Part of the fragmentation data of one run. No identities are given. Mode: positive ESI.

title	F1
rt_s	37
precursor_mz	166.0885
| m/z | RA |
| --- | --- |
| 77.0403 | 15 |
| 79.0560 | 7 |
| 91.0563 | 11 |
| 93.0694 | 17 |
| 95.0511 | 18 |
| 103.0555 | 100 |
| 104.0579 | 10 |
| 105.0459 | 18 |
| 120.0820 | 91 |
| 121.0847 | 11 |

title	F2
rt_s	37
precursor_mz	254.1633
| m/z | RA |
| --- | --- |
| 98.0628 | 4 |
| 125.0722 | 9 |
| 153.0684 | 4 |
| 167.1193 | 20 |
| 194.1265 | 8 |
| 195.1132 | 100 |
| 196.1148 | 19 |
| 212.1405 | 5 |
| 234.9465 | 5 |

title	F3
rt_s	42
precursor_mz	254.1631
| m/z | RA |
| --- | --- |
| 98.0611 | 18 |
| 125.0662 | 7 |
| 153.0662 | 6 |
| 167.1169 | 26 |
| 168.1205 | 6 |
| 193.1029 | 5 |
| 195.1129 | 100 |
| 196.1142 | 11 |
| 234.9630 | 6 |
| 254.1612 | 6 |

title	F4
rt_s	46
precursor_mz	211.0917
| m/z | RA |
| --- | --- |
| 86.0981 | 17 |
| 107.0695 | 15 |
| 124.9677 | 14 |
| 168.0673 | 100 |
| 169.0690 | 15 |
| 182.0766 | 14 |
| 183.0915 | 43 |
| 184.0947 | 17 |
| 185.0993 | 14 |
| 196.0589 | 77 |

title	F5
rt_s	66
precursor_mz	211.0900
| m/z | RA |
| --- | --- |
| 81.0471 | 8 |
| 133.9812 | 11 |
| 138.1296 | 8 |
| 167.0807 | 8 |
| 168.0698 | 100 |
| 169.0737 | 8 |
| 183.0889 | 26 |
| 184.0946 | 15 |
| 196.0628 | 35 |
| 204.9244 | 8 |

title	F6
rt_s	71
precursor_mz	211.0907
| m/z | RA |
| --- | --- |
| 118.0548 | 13 |
| 168.0681 | 100 |
| 169.0688 | 12 |
| 173.0944 | 13 |
| 179.0653 | 17 |
| 181.0715 | 12 |
| 182.0884 | 12 |
| 183.0899 | 54 |
| 184.0919 | 25 |
| 196.0632 | 72 |

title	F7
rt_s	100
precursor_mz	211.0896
| m/z | RA |
| --- | --- |
| 70.0740 | 5 |
| 110.0734 | 5 |
| 167.0643 | 10 |
| 168.0684 | 100 |
| 169.0709 | 16 |
| 181.0716 | 8 |
| 183.0940 | 24 |
| 184.0947 | 6 |
| 196.0623 | 28 |
| 211.0877 | 56 |

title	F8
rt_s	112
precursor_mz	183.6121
| m/z | RA |
| --- | --- |
| 81.0471 | 6 |
| 82.0543 | 8 |
| 83.0594 | 29 |
| 86.0981 | 17 |
| 93.0397 | 26 |
| 110.0716 | 100 |
| 116.0687 | 7 |
| 138.0697 | 7 |

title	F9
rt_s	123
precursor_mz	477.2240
| m/z | RA |
| --- | --- |
| 150.0519 | 13 |
| 151.0610 | 49 |
| 157.0976 | 27 |
| 168.0641 | 12 |
| 214.0541 | 17 |
| 229.1537 | 100 |
| 237.1190 | 36 |
| 249.0880 | 15 |
| 263.0625 | 25 |
| 378.1259 | 46 |

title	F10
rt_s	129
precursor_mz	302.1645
| m/z | RA |
| --- | --- |
| 70.0644 | 43 |
| 84.0465 | 34 |
| 98.0607 | 23 |
| 130.0507 | 24 |
| 136.0757 | 49 |
| 169.1308 | 100 |
| 197.1293 | 48 |
| 227.1011 | 38 |
| 233.1309 | 69 |
| 244.1292 | 34 |

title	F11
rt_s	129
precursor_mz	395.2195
| m/z | RA |
| --- | --- |
| 70.0672 | 25 |
| 110.0710 | 100 |
| 155.0930 | 68 |
| 176.0804 | 16 |
| 213.1257 | 17 |
| 217.1154 | 52 |
| 221.1054 | 19 |
| 249.0950 | 37 |
| 266.1250 | 74 |
| 339.2004 | 16 |

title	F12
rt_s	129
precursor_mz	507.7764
| m/z | RA |
| --- | --- |
| 110.0700 | 58 |
| 213.1226 | 29 |
| 217.1156 | 100 |
| 233.0953 | 38 |
| 237.1099 | 39 |
| 266.1261 | 92 |
| 314.1686 | 74 |
| 345.1666 | 42 |
| 446.2065 | 31 |
| 474.2075 | 47 |

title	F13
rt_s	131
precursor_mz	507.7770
| m/z | RA |
| --- | --- |
| 110.0726 | 16 |
| 208.1088 | 16 |
| 217.1179 | 100 |
| 246.1201 | 26 |
| 266.1262 | 34 |
| 314.1727 | 44 |
| 345.1664 | 38 |
| 346.1568 | 18 |
| 363.1786 | 36 |
| 474.2068 | 35 |

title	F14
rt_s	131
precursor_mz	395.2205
| m/z | RA |
| --- | --- |
| 70.0661 | 11 |
| 110.0719 | 62 |
| 155.0939 | 41 |
| 217.1176 | 43 |
| 218.1183 | 19 |
| 221.1011 | 18 |
| 248.1141 | 13 |
| 249.0997 | 33 |
| 266.1263 | 100 |
| 276.1730 | 11 |

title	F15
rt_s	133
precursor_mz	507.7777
| m/z | RA |
| --- | --- |
| 213.1199 | 27 |
| 217.1170 | 100 |
| 237.1143 | 28 |
| 266.1238 | 36 |
| 314.1725 | 68 |
| 328.1827 | 20 |
| 346.1526 | 23 |
| 363.1823 | 29 |
| 473.2223 | 30 |
| 474.2164 | 26 |

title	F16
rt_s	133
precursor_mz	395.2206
| m/z | RA |
| --- | --- |
| 70.0655 | 15 |
| 86.0977 | 20 |
| 110.0727 | 100 |
| 155.0931 | 82 |
| 209.0919 | 15 |
| 217.1189 | 75 |
| 249.0981 | 36 |
| 266.1258 | 98 |
| 314.1690 | 18 |
| 339.2090 | 19 |

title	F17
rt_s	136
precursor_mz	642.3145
| m/z | RA |
| --- | --- |
| 167.0787 | 19 |
| 183.1224 | 11 |
| 196.0589 | 10 |
| 212.1041 | 100 |
| 213.1019 | 11 |
| 229.1499 | 10 |
| 244.1306 | 18 |
| 327.1668 | 28 |
| 328.1717 | 16 |
| 331.1647 | 10 |

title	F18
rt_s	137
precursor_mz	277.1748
| m/z | RA |
| --- | --- |
| 70.0664 | 73 |
| 84.0480 | 34 |
| 86.0976 | 73 |
| 130.0473 | 30 |
| 147.0750 | 28 |
| 169.1326 | 67 |
| 183.1474 | 100 |
| 184.1465 | 28 |
| 211.1444 | 68 |
| 244.1300 | 25 |

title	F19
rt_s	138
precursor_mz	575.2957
| m/z | RA |
| --- | --- |
| 120.0794 | 16 |
| 217.1315 | 89 |
| 226.1193 | 27 |
| 234.1076 | 20 |
| 244.1289 | 17 |
| 245.1270 | 36 |
| 331.1598 | 48 |
| 428.2121 | 100 |
| 429.2197 | 33 |
| 447.2526 | 15 |

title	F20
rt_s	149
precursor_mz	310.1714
| m/z | RA |
| --- | --- |
| 70.0666 | 26 |
| 84.0808 | 19 |
| 120.0804 | 46 |
| 129.0999 | 23 |
| 130.0878 | 25 |
| 147.1129 | 57 |
| 217.1356 | 42 |
| 226.1521 | 21 |
| 244.1662 | 100 |
| 300.1717 | 29 |

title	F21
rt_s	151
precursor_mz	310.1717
| m/z | RA |
| --- | --- |
| 70.0680 | 34 |
| 84.0832 | 20 |
| 104.0527 | 17 |
| 120.0819 | 33 |
| 147.1154 | 37 |
| 217.1348 | 48 |
| 226.1556 | 15 |
| 244.1660 | 100 |
| 245.1646 | 23 |
| 300.1729 | 18 |

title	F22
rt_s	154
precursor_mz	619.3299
| m/z | RA |
| --- | --- |
| 147.1121 | 31 |
| 167.0822 | 22 |
| 195.0734 | 27 |
| 217.1319 | 77 |
| 226.1594 | 20 |
| 244.1637 | 100 |
| 245.1305 | 33 |
| 376.1723 | 28 |
| 391.2408 | 32 |
| 475.2068 | 24 |

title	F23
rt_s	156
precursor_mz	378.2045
| m/z | RA |
| --- | --- |
| 70.0694 | 30 |
| 86.0982 | 72 |
| 157.0566 | 38 |
| 167.0810 | 100 |
| 175.0703 | 28 |
| 184.1103 | 50 |
| 201.1260 | 36 |
| 203.0633 | 47 |
| 212.1033 | 70 |
| 229.1534 | 97 |

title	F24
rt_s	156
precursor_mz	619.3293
| m/z | RA |
| --- | --- |
| 147.1185 | 33 |
| 201.1040 | 15 |
| 217.1284 | 20 |
| 218.1334 | 23 |
| 226.1592 | 16 |
| 229.0998 | 29 |
| 244.1622 | 100 |
| 376.1683 | 18 |
| 391.2478 | 15 |
| 619.3342 | 28 |

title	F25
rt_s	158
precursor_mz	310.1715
| m/z | RA |
| --- | --- |
| 70.0677 | 38 |
| 84.0797 | 20 |
| 120.0807 | 29 |
| 131.0903 | 37 |
| 147.1152 | 80 |
| 209.1252 | 23 |
| 217.1330 | 43 |
| 227.1202 | 18 |
| 244.1654 | 100 |
| 300.1693 | 35 |

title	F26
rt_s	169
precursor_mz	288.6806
| m/z | RA |
| --- | --- |
| 70.0694 | 23 |
| 84.0819 | 15 |
| 110.0725 | 100 |
| 116.0760 | 17 |
| 138.0776 | 17 |
| 146.0923 | 15 |
| 178.1365 | 73 |
| 223.1554 | 60 |
| 251.1498 | 27 |
| 270.1791 | 14 |

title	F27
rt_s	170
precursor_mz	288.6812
| m/z | RA |
| --- | --- |
| 70.0655 | 6 |
| 72.0837 | 6 |
| 83.0622 | 7 |
| 110.0734 | 100 |
| 111.0697 | 10 |
| 178.1353 | 47 |
| 202.1060 | 9 |
| 222.1149 | 6 |
| 223.1552 | 65 |
| 251.1512 | 15 |

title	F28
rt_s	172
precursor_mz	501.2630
| m/z | RA |
| --- | --- |
| 70.0672 | 28 |
| 136.0763 | 31 |
| 155.0797 | 37 |
| 183.1490 | 22 |
| 213.0870 | 37 |
| 230.1134 | 100 |
| 233.1318 | 27 |
| 252.1346 | 32 |
| 261.1211 | 28 |
| 337.2250 | 26 |

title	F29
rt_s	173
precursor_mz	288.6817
| m/z | RA |
| --- | --- |
| 70.0657 | 11 |
| 93.0458 | 7 |
| 110.0713 | 100 |
| 111.0760 | 9 |
| 116.0698 | 13 |
| 138.0684 | 6 |
| 178.1327 | 47 |
| 223.1557 | 44 |
| 224.1566 | 11 |
| 251.1493 | 24 |

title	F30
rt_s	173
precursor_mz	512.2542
| m/z | RA |
| --- | --- |
| 119.0473 | 20 |
| 136.0781 | 100 |
| 183.1472 | 22 |
| 217.1319 | 63 |
| 230.1121 | 30 |
| 231.1230 | 23 |
| 359.1977 | 59 |
| 408.7116 | 19 |
| 412.1724 | 23 |
| 502.2618 | 22 |

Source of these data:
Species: Pseudomonas aeruginosa
Acquired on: microTOF LC
Extract: ethyl acetate/methanol
Genotype: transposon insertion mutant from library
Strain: PA14
Title: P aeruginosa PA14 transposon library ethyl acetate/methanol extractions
